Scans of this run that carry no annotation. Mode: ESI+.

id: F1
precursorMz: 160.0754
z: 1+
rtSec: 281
mz: [103.0544, 106.0652, 113.9638, 117.0574, 118.0651, 128.0496, 129.0574, 130.0651, 131.9740, 132.0807, 145.0520, 146.0602, 148.0755, 158.0711, 160.0755]
intensity: [2, 1, 6, 11, 1, 4, 1, 15, 1, 21, 18, 2, 10, 5, 100]

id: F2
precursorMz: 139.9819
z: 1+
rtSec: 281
mz: [111.9686, 116.9661, 139.9820]
intensity: [4, 100, 69]

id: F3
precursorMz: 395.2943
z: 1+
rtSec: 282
mz: [105.0703, 107.0857, 109.1014, 115.0756, 125.0962, 131.0854, 143.0855, 145.1010, 155.0853, 157.1010, 159.1167, 171.1164, 183.1166, 195.1168, 209.1324, 211.1479, 213.1636, 251.1790, 269.1895, 281.2256, 377.2832, 395.2934]
intensity: [8, 8, 9, 9, 8, 13, 8, 12, 24, 26, 16, 8, 8, 8, 8, 10, 9, 100, 19, 23, 30, 29]

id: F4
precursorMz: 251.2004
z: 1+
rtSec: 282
mz: [105.0701, 107.0858, 109.1014, 119.0858, 121.1011, 123.1168, 131.0854, 133.1013, 135.1167, 145.1010, 147.1165, 149.0962, 149.1323, 155.0855, 159.1167, 173.1321, 177.1280, 191.1790, 195.1013, 215.1790, 233.1894, 251.2010]
intensity: [17, 41, 100, 16, 59, 54, 22, 24, 40, 16, 18, 15, 21, 14, 21, 14, 15, 15, 27, 35, 32, 46]

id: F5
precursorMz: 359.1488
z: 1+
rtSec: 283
mz: [105.0338, 121.0285, 163.0751, 179.0700]
intensity: [52, 78, 76, 100]

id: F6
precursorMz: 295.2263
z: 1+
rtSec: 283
mz: [105.0701, 107.0858, 109.1014, 111.0806, 119.0857, 121.1012, 123.1168, 125.0961, 133.1012, 135.1167, 137.0962, 139.1116, 147.1165, 149.1324, 151.1116, 161.1322, 165.1272, 175.1479, 179.1427, 259.2055, 277.2157, 295.2259]
intensity: [20, 41, 43, 12, 23, 46, 14, 30, 33, 29, 16, 24, 21, 21, 31, 19, 22, 12, 15, 21, 100, 35]

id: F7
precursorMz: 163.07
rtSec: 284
mz: [105.0337, 116.9663, 139.9819]
intensity: [77, 26, 100]

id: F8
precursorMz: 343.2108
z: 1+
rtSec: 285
mz: [105.0338, 107.0858, 109.1014, 113.0961, 117.0698, 119.0855, 121.1013, 123.1171, 125.0960, 133.1012, 135.0802, 135.1167, 137.0959, 145.1011, 153.0909, 155.1064, 163.0756, 163.1114, 171.1011, 181.1221, 189.1118, 227.1276]
intensity: [10, 25, 100, 7, 7, 25, 25, 7, 64, 11, 9, 26, 54, 18, 11, 64, 11, 35, 20, 13, 46, 23]

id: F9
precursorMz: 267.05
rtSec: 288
mz: [105.0338, 153.9923, 160.9905, 179.0012, 197.0119, 214.9871, 215.0223, 267.0532]
intensity: [10, 4, 3, 25, 100, 4, 32, 13]

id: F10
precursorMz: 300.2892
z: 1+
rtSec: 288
mz: [107.0857, 108.0895, 109.1015, 111.1172, 121.1013, 124.1204, 134.1046, 135.1165, 149.1325, 150.1358, 246.2290, 264.2413, 264.2683, 282.2788]
intensity: [12, 3, 14, 4, 23, 3, 4, 15, 4, 3, 9, 3, 10, 100]

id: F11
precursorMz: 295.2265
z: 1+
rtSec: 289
mz: [105.0703, 107.0858, 109.1015, 111.0806, 119.0856, 121.1012, 123.1167, 125.0962, 133.1012, 135.1167, 139.1114, 147.1166, 149.1323, 151.1116, 159.1167, 161.1323, 163.1115, 165.1268, 179.1427, 259.2054, 277.2157, 295.2255]
intensity: [41, 68, 61, 21, 35, 47, 21, 58, 50, 53, 22, 40, 35, 48, 17, 35, 25, 24, 41, 21, 100, 38]

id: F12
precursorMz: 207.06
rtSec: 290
mz: [105.0338, 106.0371, 109.1015, 133.1013, 147.1165, 179.0013, 189.1635, 197.0118, 198.0152]
intensity: [100, 15, 5, 4, 4, 14, 12, 56, 10]

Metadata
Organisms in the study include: Homo sapiens, Felis catus
Instrument: qExactive
Run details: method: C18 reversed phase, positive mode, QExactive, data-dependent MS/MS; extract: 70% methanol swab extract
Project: Fermentation Festival Samples GNPS
Keywords: Fermentation
